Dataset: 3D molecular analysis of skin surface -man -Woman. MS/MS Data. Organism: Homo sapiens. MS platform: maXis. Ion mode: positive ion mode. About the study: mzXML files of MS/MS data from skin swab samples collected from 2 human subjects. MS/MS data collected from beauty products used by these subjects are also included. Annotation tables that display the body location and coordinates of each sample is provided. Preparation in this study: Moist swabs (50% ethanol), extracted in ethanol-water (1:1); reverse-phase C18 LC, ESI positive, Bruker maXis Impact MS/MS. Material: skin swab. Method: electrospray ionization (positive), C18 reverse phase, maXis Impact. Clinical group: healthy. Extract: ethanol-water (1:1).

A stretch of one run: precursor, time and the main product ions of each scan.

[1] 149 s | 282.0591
mass_to_charge <- c(109.067, 120.080, 129.942, 145.107, 151.086, 169.849, 173.043, 178.053, 198.980, 208.995, 223.005, 225.108, 234.003, 241.021, 242.025, 247.128, 247.244, 249.062, 265.071, 265.165, 265.198, 265.295, 266.180, 279.013)
rel <- c(66, 65, 94, 82, 23, 53, 61, 73, 61, 73, 53, 44, 65, 82, 100, 42, 65, 73, 77, 81, 74, 53, 82, 32)

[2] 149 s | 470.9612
mass_to_charge <- c(185.118, 213.100, 243.131, 265.049, 269.051, 278.123, 282.157, 306.940, 322.204, 323.087, 339.127, 375.946, 384.062, 397.210, 408.670, 413.262, 428.946, 431.245, 441.177, 447.214, 450.984, 459.041, 467.771, 468.247, 469.029, 469.167, 469.253, 469.426)
rel <- c(48, 56, 44, 49, 49, 45, 57, 38, 31, 57, 32, 31, 53, 32, 51, 37, 32, 40, 40, 40, 35, 55, 47, 49, 38, 100, 40, 47)

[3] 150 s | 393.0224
mass_to_charge <- c(112.992, 124.089, 149.025, 162.066, 163.117, 187.008, 199.067, 205.092, 214.226, 247.104, 248.134, 267.191, 277.079, 279.113, 280.135, 280.172, 281.188, 291.102, 332.240, 335.874, 342.666, 352.195, 370.415, 373.212, 385.440, 387.717, 388.815, 391.114)
rel <- c(71, 66, 46, 66, 72, 65, 43, 68, 88, 80, 43, 52, 100, 55, 72, 43, 46, 48, 49, 65, 63, 54, 63, 58, 62, 91, 43, 57)

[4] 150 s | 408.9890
mass_to_charge <- c(80.007, 106.035, 156.028, 163.129, 171.993, 223.071, 225.978, 230.959, 241.143, 242.964, 247.126, 277.944, 291.204, 318.990, 320.036, 329.132, 337.144, 357.216, 359.214, 387.204, 388.305, 389.102, 389.208, 406.140, 407.232)
rel <- c(28, 84, 67, 84, 9, 75, 90, 67, 67, 56, 82, 86, 75, 65, 58, 47, 70, 79, 74, 61, 58, 81, 32, 100, 46)

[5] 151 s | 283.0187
mass_to_charge <- c(109.102, 112.145, 148.170, 149.133, 152.054, 165.087, 167.142, 169.059, 173.156, 177.109, 193.998, 197.123, 199.030, 212.978, 215.200, 216.200, 222.005, 222.124, 223.098, 229.218, 230.123, 240.128, 260.266, 265.153, 269.069, 280.695, 281.137)
rel <- c(47, 33, 6, 56, 48, 33, 66, 22, 16, 35, 42, 56, 22, 74, 49, 40, 12, 56, 53, 13, 32, 19, 40, 78, 56, 34, 100)

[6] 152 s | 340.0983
mass_to_charge <- c(114.095, 138.961, 175.031, 181.051, 222.109, 238.088, 267.068, 278.947, 278.997, 281.108, 290.077, 316.716, 316.989, 321.134, 322.112, 322.247, 323.256, 325.097, 325.205)
rel <- c(100, 35, 41, 46, 27, 31, 29, 27, 19, 44, 54, 11, 15, 66, 36, 49, 52, 34, 41)

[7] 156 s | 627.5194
mass_to_charge <- c(156.101, 231.093, 265.143, 281.136, 295.133, 334.170, 342.074, 350.946, 360.158, 369.187, 378.669, 409.038, 421.120, 432.877, 447.253, 467.188, 482.268, 489.131, 510.333, 514.174, 529.302, 532.107, 538.812, 554.993, 559.065, 578.289, 603.085, 625.278)
rel <- c(84, 57, 84, 76, 83, 57, 78, 57, 91, 65, 100, 53, 74, 64, 57, 60, 79, 83, 65, 60, 91, 71, 55, 64, 84, 76, 65, 55)

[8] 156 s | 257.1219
mass_to_charge <- c(97.068, 181.088, 182.145, 197.118, 204.839, 209.096, 211.072, 223.131, 233.036, 239.148, 241.135, 244.005, 244.092, 246.273, 255.123, 257.123)
rel <- c(85, 54, 40, 85, 62, 63, 65, 54, 75, 73, 33, 52, 27, 23, 67, 100)

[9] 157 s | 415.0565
mass_to_charge <- c(133.090, 158.149, 187.049, 195.087, 197.124, 216.127, 221.143, 232.047, 241.138, 250.070, 269.024, 282.978, 287.195, 303.167, 309.194, 315.097, 322.688, 325.943, 349.122, 364.093, 368.848, 369.035, 371.221, 379.235, 384.087, 400.196, 413.223, 413.274)
rel <- c(49, 10, 34, 45, 25, 40, 44, 28, 42, 54, 47, 46, 36, 31, 23, 6, 23, 37, 40, 23, 14, 14, 33, 47, 40, 48, 39, 100)

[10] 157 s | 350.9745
mass_to_charge <- c(151.114, 160.150, 216.136, 243.142, 248.185, 257.248, 260.063, 267.153, 275.076, 289.022, 310.024, 327.183, 334.906, 342.822)
rel <- c(59, 44, 100, 75, 67, 72, 8, 61, 74, 89, 56, 74, 48, 8)

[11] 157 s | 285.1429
mass_to_charge <- c(81.975, 102.996, 110.109, 115.081, 135.080, 142.068, 173.094, 177.004, 186.131, 187.131, 191.149, 211.944, 213.034, 215.198, 216.025, 218.977, 223.131, 230.075, 237.064, 239.152, 240.166, 249.148, 249.177, 261.141, 266.088, 266.136, 275.146, 283.155)
rel <- c(20, 25, 29, 22, 18, 21, 19, 25, 22, 20, 17, 28, 18, 20, 16, 24, 20, 20, 20, 20, 21, 18, 18, 21, 33, 21, 25, 100)

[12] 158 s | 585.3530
mass_to_charge <- c(106.050, 129.107, 155.101, 249.136, 253.084, 286.898, 287.171, 293.062, 315.200, 320.109, 336.178, 340.145, 369.934, 382.708, 410.731, 443.210, 455.087, 467.907, 480.278, 482.216, 484.138, 485.324, 493.137, 510.154, 539.128, 539.751, 583.278, 583.778)
rel <- c(71, 67, 71, 62, 83, 62, 68, 89, 96, 64, 85, 76, 64, 82, 71, 71, 67, 71, 65, 79, 96, 83, 68, 77, 68, 71, 83, 100)

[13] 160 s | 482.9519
mass_to_charge <- c(113.970, 137.058, 138.064, 141.019, 158.091, 159.101, 165.068, 181.078, 193.074, 196.050, 236.088, 239.069, 247.133, 270.086, 281.911, 292.997, 299.147, 305.097, 315.126, 316.151, 351.126, 378.077, 402.026, 416.880, 431.156, 451.174, 459.252, 476.687)
rel <- c(59, 60, 73, 94, 67, 78, 67, 78, 76, 65, 60, 70, 54, 68, 73, 87, 78, 60, 59, 62, 63, 57, 70, 57, 81, 60, 100, 67)

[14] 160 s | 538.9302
mass_to_charge <- c(115.075, 127.042, 140.064, 151.043, 155.087, 178.841, 183.081, 183.129, 229.912, 245.958, 260.161, 272.101, 331.104, 348.093, 348.171, 374.337, 378.151, 389.999, 390.868, 446.211, 454.938, 480.485, 494.986, 498.492, 498.988, 507.520, 509.201, 525.190)
rel <- c(50, 69, 59, 65, 57, 66, 44, 63, 44, 49, 49, 71, 57, 65, 52, 60, 46, 42, 46, 50, 56, 64, 57, 100, 44, 87, 60, 48)

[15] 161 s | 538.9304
mass_to_charge <- c(113.985, 163.077, 167.078, 207.047, 227.040, 248.938, 269.736, 348.156, 355.116, 359.121, 361.959, 381.199, 399.070, 401.958, 403.204, 413.268, 425.079, 436.736, 445.176, 462.949, 464.728, 483.091, 483.139, 489.484, 498.487, 499.014, 507.990, 528.022)
rel <- c(44, 44, 53, 68, 59, 88, 51, 54, 38, 60, 53, 87, 60, 59, 66, 43, 37, 74, 53, 100, 56, 68, 49, 81, 84, 54, 84, 79)

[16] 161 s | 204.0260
mass_to_charge <- c(86.098, 141.095, 143.111, 154.054, 158.118, 158.833, 159.139, 159.169, 160.962, 186.109, 202.182)
rel <- c(22, 35, 22, 29, 100, 24, 8, 13, 24, 13, 24)

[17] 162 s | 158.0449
mass_to_charge <- c(97.970, 116.976, 128.946, 141.962)
rel <- c(97, 100, 84, 97)

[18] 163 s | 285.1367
mass_to_charge <- c(105.849, 121.040, 121.073, 125.129, 131.002, 155.190, 161.068, 169.103, 175.016, 181.783, 193.998, 194.087, 197.127, 226.108, 226.794, 227.007, 227.135, 247.236, 249.130, 262.136, 263.064, 265.053, 265.150, 265.243, 269.151, 283.119, 283.155, 283.262)
rel <- c(28, 37, 36, 33, 50, 44, 21, 53, 31, 32, 31, 47, 53, 35, 47, 39, 54, 45, 31, 48, 32, 49, 51, 46, 47, 39, 100, 39)

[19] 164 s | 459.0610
mass_to_charge <- c(113.062, 133.087, 135.090, 166.094, 176.805, 177.111, 210.131, 221.140, 222.885, 223.148, 239.790, 265.183, 275.004, 287.090, 303.080, 323.221, 367.012, 371.033, 373.221, 381.953, 398.927, 401.930, 415.250, 418.434, 419.215, 428.096, 441.268, 456.277)
rel <- c(67, 100, 41, 74, 38, 43, 43, 55, 50, 43, 37, 56, 46, 65, 40, 52, 40, 40, 48, 45, 41, 51, 100, 60, 57, 38, 54, 46)

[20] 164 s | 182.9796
mass_to_charge <- c(97.972, 98.096, 98.975, 99.048, 100.937, 105.071, 123.046, 125.064, 125.987, 140.051, 141.961, 153.058, 155.036, 155.073, 160.954, 161.945, 162.042, 181.051, 181.078, 181.166)
rel <- c(42, 14, 13, 18, 24, 27, 31, 19, 18, 25, 100, 18, 16, 50, 18, 10, 15, 23, 14, 20)

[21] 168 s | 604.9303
mass_to_charge <- c(126.083, 129.068, 138.057, 139.053, 188.085, 198.086, 217.097, 249.108, 251.122, 317.125, 355.165, 397.116, 406.138, 414.077, 430.169, 464.045, 486.983, 497.770, 515.069, 516.167, 516.249, 517.221, 526.518, 558.526, 566.616, 602.228, 602.805, 603.086)
rel <- c(51, 62, 44, 53, 54, 49, 44, 43, 100, 43, 45, 43, 48, 46, 54, 51, 43, 67, 52, 59, 51, 48, 63, 45, 49, 70, 66, 63)

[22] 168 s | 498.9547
mass_to_charge <- c(151.043, 153.016, 169.059, 177.065, 199.040, 209.108, 241.030, 243.114, 247.077, 254.117, 265.138, 269.011, 297.285, 299.157, 313.091, 364.124, 395.125, 412.123, 413.268, 434.128, 441.304, 451.117, 458.941, 462.803, 476.005, 481.238, 494.008, 494.269)
rel <- c(65, 76, 67, 67, 47, 71, 49, 57, 52, 63, 52, 57, 52, 64, 44, 56, 77, 45, 56, 59, 61, 60, 95, 52, 48, 41, 68, 100)

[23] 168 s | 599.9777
mass_to_charge <- c(132.113, 139.055, 141.071, 149.064, 152.106, 153.070, 167.070, 178.998, 179.067, 181.046, 204.063, 216.083, 220.136, 237.107, 249.116, 250.115, 251.122, 267.122, 268.134, 286.864, 319.177, 365.138, 372.088, 394.196, 444.112, 513.179, 520.308, 535.350)
rel <- c(30, 51, 25, 29, 25, 25, 25, 23, 32, 27, 34, 28, 35, 27, 100, 33, 27, 95, 29, 24, 33, 32, 27, 24, 27, 24, 33, 29)

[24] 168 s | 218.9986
mass_to_charge <- c(99.985, 109.151, 113.096, 129.062, 140.064, 141.071, 145.067, 174.025, 174.067, 175.074, 176.073, 177.006, 187.077, 189.085, 200.976, 201.088, 208.148, 217.105, 217.199)
rel <- c(43, 24, 58, 38, 29, 43, 42, 52, 45, 45, 28, 43, 39, 72, 40, 32, 58, 100, 11)

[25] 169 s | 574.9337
mass_to_charge <- c(117.075, 199.065, 231.124, 242.928, 259.065, 277.097, 290.106, 293.110, 309.034, 335.179, 363.122, 364.238, 387.041, 396.114, 409.989, 413.264, 443.231, 455.184, 455.877, 463.013, 481.190, 489.687, 515.363, 526.504, 530.379, 531.136, 569.015, 572.786)
rel <- c(30, 30, 38, 69, 44, 40, 52, 55, 32, 57, 55, 47, 42, 41, 35, 37, 48, 47, 36, 35, 46, 49, 65, 100, 73, 35, 60, 43)

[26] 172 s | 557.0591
mass_to_charge <- c(130.995, 144.967, 146.970, 169.137, 186.123, 193.088, 214.113, 256.098, 288.356, 297.048, 319.913, 323.146, 344.106, 417.144, 463.171, 468.084, 510.010, 512.097, 526.499, 541.181, 542.219, 542.510, 543.494, 543.995, 550.036, 553.884, 554.568, 555.140)
rel <- c(29, 28, 37, 34, 71, 36, 27, 31, 36, 31, 35, 27, 38, 28, 35, 33, 27, 35, 100, 36, 37, 33, 35, 45, 37, 33, 39, 31)

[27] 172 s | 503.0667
mass_to_charge <- c(133.090, 134.092, 171.118, 174.952, 177.118, 178.112, 201.072, 208.818, 214.105, 221.118, 221.141, 229.867, 246.964, 248.992, 265.102, 293.117, 310.200, 313.056, 315.999, 335.993, 353.217, 374.222, 415.248, 416.121, 446.144, 460.272, 488.244, 500.233)
rel <- c(100, 32, 36, 37, 44, 37, 37, 32, 44, 28, 32, 30, 28, 32, 34, 24, 25, 26, 31, 40, 32, 25, 28, 25, 36, 28, 35, 39)

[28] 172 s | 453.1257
mass_to_charge <- c(97.868, 114.090, 121.990, 155.079, 159.099, 181.054, 185.079, 191.975, 209.079, 210.073, 225.071, 225.184, 227.097, 227.202, 267.167, 284.063, 284.104, 299.109, 322.184, 325.087, 330.080, 361.039, 361.183, 366.052, 379.076, 419.317, 437.177, 449.703)
rel <- c(62, 70, 60, 63, 44, 45, 51, 68, 48, 77, 47, 59, 100, 63, 66, 48, 49, 45, 59, 58, 70, 75, 73, 62, 70, 56, 56, 52)

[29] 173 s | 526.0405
mass_to_charge <- c(135.131, 144.060, 175.074, 181.056, 190.954, 199.057, 204.868, 219.105, 220.107, 236.042, 264.047, 268.088, 275.076, 277.090, 292.824, 292.878, 295.154, 316.073, 322.002, 359.774, 369.008, 385.215, 390.758, 440.934, 502.269, 510.657, 520.658, 524.379)
rel <- c(68, 62, 62, 100, 58, 52, 56, 60, 51, 53, 54, 52, 48, 48, 46, 47, 52, 48, 58, 61, 53, 73, 44, 62, 77, 62, 56, 60)

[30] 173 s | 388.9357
mass_to_charge <- c(149.025, 155.118, 193.080, 211.059, 227.127, 229.089, 230.948, 232.005, 249.023, 249.994, 271.110, 277.143, 279.151, 298.965, 309.125, 310.073, 314.928, 316.042, 324.123, 326.248, 340.090, 342.263, 343.128, 345.921, 346.006, 353.120, 372.234, 387.159)
rel <- c(89, 63, 44, 57, 41, 52, 41, 69, 49, 100, 69, 52, 51, 60, 48, 73, 39, 49, 43, 57, 47, 27, 84, 15, 44, 49, 44, 57)

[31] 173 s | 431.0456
mass_to_charge <- c(140.920, 141.054, 169.855, 169.946, 178.125, 181.054, 187.039, 201.109, 221.156, 243.881, 248.129, 261.048, 267.157, 300.150, 327.295, 358.970, 368.259, 373.114, 399.055, 429.286)
rel <- c(70, 68, 79, 100, 75, 70, 70, 89, 91, 64, 54, 21, 86, 48, 95, 82, 54, 68, 32, 57)

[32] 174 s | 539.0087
mass_to_charge <- c(175.160, 181.051, 193.093, 195.087, 227.120, 251.131, 262.126, 289.117, 296.146, 319.116, 331.169, 343.111, 413.454, 416.900, 442.494, 451.147, 470.554, 489.476, 490.004, 498.499, 499.001, 501.017, 508.447, 509.996, 516.289, 527.514, 528.282, 534.958)
rel <- c(38, 39, 38, 46, 34, 37, 34, 47, 36, 36, 34, 43, 41, 35, 41, 38, 36, 43, 59, 39, 57, 56, 37, 100, 46, 41, 38, 41)

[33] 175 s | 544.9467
mass_to_charge <- c(129.107, 133.090, 177.118, 180.158, 199.130, 205.046, 206.049, 221.138, 244.998, 249.101, 258.082, 259.113, 300.957, 307.133, 343.108, 344.878, 423.124, 428.190, 480.483, 489.484, 498.512, 500.990, 503.322, 507.501, 510.008, 526.007, 526.495, 542.251)
rel <- c(61, 54, 53, 73, 70, 100, 61, 52, 67, 56, 58, 66, 54, 68, 66, 58, 54, 56, 53, 76, 72, 70, 73, 65, 56, 59, 54, 53)

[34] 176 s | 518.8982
mass_to_charge <- c(112.045, 128.152, 129.107, 160.054, 167.075, 195.028, 197.102, 223.078, 237.095, 250.060, 250.098, 278.862, 291.157, 293.151, 298.163, 315.971, 338.049, 343.106, 343.147, 344.102, 364.739, 370.899, 380.003, 474.079, 475.128, 498.469, 503.323, 510.936)
rel <- c(78, 87, 57, 54, 67, 79, 56, 63, 67, 86, 81, 60, 56, 100, 51, 60, 54, 59, 52, 57, 51, 57, 78, 83, 65, 94, 52, 89)

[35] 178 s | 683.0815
mass_to_charge <- c(153.055, 165.067, 177.094, 182.067, 189.094, 208.094, 213.090, 215.107, 265.137, 277.126, 295.979, 313.179, 384.926, 427.231, 442.270, 443.252, 452.275, 489.220, 552.246, 559.688, 592.915, 615.988, 625.174, 633.115, 641.324, 667.808, 680.301, 681.147)
rel <- c(57, 71, 71, 65, 54, 60, 76, 88, 62, 85, 100, 66, 59, 76, 60, 63, 62, 56, 62, 57, 56, 82, 69, 63, 85, 94, 74, 56)

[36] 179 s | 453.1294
mass_to_charge <- c(99.005, 100.118, 107.050, 183.113, 214.988, 226.794, 227.093, 271.078, 277.050, 293.137, 296.122, 298.208, 310.199, 316.063, 326.287, 329.195, 336.218, 342.231, 352.081, 359.136, 390.274, 411.130, 413.045, 413.267, 422.195, 424.021, 451.160, 451.248)
rel <- c(9, 100, 70, 83, 58, 51, 70, 58, 38, 43, 47, 62, 25, 57, 77, 23, 60, 87, 41, 57, 68, 77, 75, 34, 25, 34, 87, 58)

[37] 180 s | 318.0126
mass_to_charge <- c(133.088, 143.109, 144.077, 161.070, 177.112, 181.040, 188.100, 210.120, 227.013, 232.129, 233.064, 234.086, 234.991, 250.986, 254.146, 256.193, 265.160, 267.056, 271.019, 276.054, 285.087, 288.079, 307.176, 307.676, 308.167, 308.188, 315.660, 316.224)
rel <- c(24, 22, 29, 23, 26, 27, 36, 26, 22, 38, 26, 31, 22, 22, 34, 24, 22, 27, 22, 30, 23, 24, 100, 64, 26, 34, 41, 52)

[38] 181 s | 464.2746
mass_to_charge <- c(100.935, 110.073, 153.132, 165.073, 169.052, 198.123, 203.072, 242.928, 265.037, 277.097, 314.004, 317.132, 320.821, 321.153, 334.145, 338.144, 349.119, 375.123, 383.136, 399.054, 406.138, 427.013, 428.104, 448.484, 455.486, 459.738, 459.977, 460.007)
rel <- c(71, 76, 67, 100, 90, 56, 59, 81, 63, 60, 59, 92, 59, 63, 95, 62, 75, 78, 62, 59, 62, 76, 57, 90, 78, 79, 81, 86)

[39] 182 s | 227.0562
mass_to_charge <- c(99.044, 109.103, 125.071, 126.090, 130.970, 133.101, 144.086, 169.121, 169.977, 184.087, 186.960, 191.108, 191.141, 194.126, 201.066, 206.109, 209.155, 210.160, 225.107)
rel <- c(15, 79, 53, 24, 37, 42, 39, 45, 28, 45, 25, 30, 36, 33, 19, 35, 100, 41, 36)

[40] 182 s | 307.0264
mass_to_charge <- c(100.997, 129.057, 133.082, 133.104, 155.103, 165.984, 166.092, 175.005, 177.112, 185.036, 188.971, 214.924, 248.060, 249.108, 253.008, 253.147, 265.147, 267.157, 268.052, 275.083, 277.046, 283.169, 287.144, 289.166, 296.182, 304.256, 305.156, 305.223)
rel <- c(30, 22, 27, 34, 27, 31, 32, 38, 24, 18, 26, 32, 25, 31, 20, 20, 22, 20, 20, 15, 32, 25, 25, 36, 100, 24, 26, 25)

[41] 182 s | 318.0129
mass_to_charge <- c(110.977, 129.064, 132.079, 137.061, 142.122, 143.021, 144.074, 146.052, 187.881, 193.033, 251.090, 259.969, 263.129, 272.107, 275.050, 276.157, 281.143, 283.175, 287.131, 293.072, 300.150, 303.087, 307.180, 307.681, 307.709, 315.154, 316.210)
rel <- c(47, 41, 39, 44, 55, 60, 54, 39, 36, 39, 35, 22, 38, 50, 37, 44, 100, 30, 42, 55, 40, 37, 50, 78, 70, 31, 38)

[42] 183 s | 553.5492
mass_to_charge <- c(97.031, 143.123, 173.060, 181.052, 204.763, 209.051, 212.097, 213.110, 226.156, 245.104, 267.152, 305.135, 317.065, 343.101, 352.234, 353.183, 357.163, 370.807, 391.435, 398.252, 431.156, 443.978, 457.288, 486.996, 508.120, 509.961, 519.501, 526.528)
rel <- c(56, 47, 54, 100, 61, 53, 61, 51, 62, 48, 54, 46, 53, 96, 48, 56, 70, 54, 49, 64, 64, 49, 44, 54, 56, 58, 62, 62)

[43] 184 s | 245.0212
mass_to_charge <- c(85.001, 91.867, 97.111, 125.096, 145.051, 154.959, 164.988, 169.018, 171.105, 176.091, 221.994, 226.156, 227.130, 228.126, 243.139)
rel <- c(17, 21, 30, 39, 31, 27, 31, 17, 100, 25, 14, 32, 79, 24, 20)

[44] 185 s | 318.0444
mass_to_charge <- c(102.070, 111.076, 133.090, 146.098, 155.102, 164.105, 165.103, 168.111, 171.040, 177.113, 178.117, 179.128, 199.130, 221.140, 244.151, 245.999, 264.911, 276.706, 279.254, 295.784, 296.188, 297.079, 298.146, 299.144, 299.182, 301.081, 305.079, 316.237)
rel <- c(50, 51, 50, 31, 100, 33, 50, 53, 36, 71, 40, 31, 34, 46, 38, 31, 36, 46, 38, 31, 40, 45, 30, 31, 32, 39, 35, 37)

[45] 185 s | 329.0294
mass_to_charge <- c(133.089, 137.130, 144.077, 144.101, 153.085, 166.089, 172.913, 175.099, 177.117, 181.129, 188.106, 193.005, 199.062, 199.132, 210.118, 221.044, 221.142, 232.128, 235.101, 239.232, 242.943, 267.271, 268.277, 269.994, 296.174, 307.168, 318.193, 318.699)
rel <- c(100, 39, 37, 35, 35, 43, 34, 36, 72, 37, 42, 40, 38, 37, 42, 40, 54, 54, 36, 40, 34, 34, 34, 43, 39, 36, 79, 60)

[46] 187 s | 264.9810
mass_to_charge <- c(115.052, 115.967, 124.052, 128.064, 131.054, 148.110, 155.061, 162.014, 171.099, 173.059, 174.064, 174.989, 175.029, 179.008, 190.062, 190.091, 195.126, 199.054, 203.069, 205.089, 206.100, 217.091, 218.104, 227.127, 235.095, 235.196, 247.111, 263.119)
rel <- c(10, 30, 39, 31, 31, 26, 23, 27, 33, 33, 32, 24, 6, 19, 50, 32, 28, 25, 31, 100, 34, 15, 31, 30, 30, 25, 34, 22)

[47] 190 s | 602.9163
mass_to_charge <- c(123.083, 145.072, 197.085, 206.089, 217.079, 235.095, 237.104, 310.172, 317.086, 332.115, 353.277, 383.105, 399.416, 402.141, 405.384, 413.106, 417.966, 431.119, 459.124, 470.274, 504.073, 518.975, 521.821, 541.093, 543.086, 565.962, 584.067, 600.255)
rel <- c(72, 100, 41, 72, 55, 43, 70, 42, 72, 49, 38, 48, 45, 33, 51, 49, 29, 46, 61, 42, 64, 43, 51, 38, 32, 41, 28, 49)

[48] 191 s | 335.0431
mass_to_charge <- c(97.968, 129.949, 130.061, 145.087, 151.007, 151.046, 175.221, 190.863, 203.027, 206.979, 209.045, 222.033, 227.058, 231.802, 242.946, 243.129, 244.988, 251.037, 255.022, 261.035, 262.046, 275.103, 275.166, 276.193, 294.109, 333.150)
rel <- c(18, 75, 17, 66, 63, 80, 38, 14, 52, 71, 48, 62, 94, 80, 82, 74, 55, 43, 40, 60, 28, 63, 15, 72, 60, 100)

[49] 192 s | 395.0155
mass_to_charge <- c(95.049, 125.131, 130.042, 148.935, 162.064, 165.977, 183.968, 185.133, 200.105, 209.008, 209.051, 210.120, 211.133, 227.064, 269.148, 281.888, 289.063, 296.112, 303.063, 305.118, 325.099, 345.092, 351.193, 352.189, 357.922, 370.168, 392.691, 393.201)
rel <- c(53, 53, 65, 56, 63, 49, 56, 66, 49, 56, 81, 65, 69, 71, 46, 49, 72, 69, 62, 54, 59, 74, 76, 51, 49, 72, 59, 100)

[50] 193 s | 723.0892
mass_to_charge <- c(133.087, 134.097, 147.924, 174.001, 174.069, 177.118, 221.137, 263.149, 272.814, 279.032, 280.093, 316.222, 321.110, 348.900, 353.225, 355.214, 368.107, 371.221, 395.192, 397.272, 416.271, 437.157, 441.277, 443.127, 551.106, 622.248, 693.199, 713.077)
rel <- c(60, 87, 75, 80, 68, 80, 98, 65, 95, 75, 58, 60, 60, 82, 92, 63, 80, 77, 65, 72, 62, 58, 98, 77, 83, 70, 77, 100)

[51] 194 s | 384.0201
mass_to_charge <- c(107.055, 133.087, 142.099, 144.075, 166.097, 188.101, 197.854, 198.098, 201.095, 210.117, 219.101, 232.130, 268.105, 276.153, 283.152, 291.820, 329.192, 337.984, 351.193, 362.671, 373.212, 373.715, 374.212, 375.220, 380.073, 381.708, 382.200, 382.235)
rel <- c(10, 23, 9, 9, 9, 17, 10, 9, 9, 30, 9, 12, 9, 9, 8, 9, 9, 9, 9, 11, 100, 63, 36, 10, 9, 9, 15, 17)
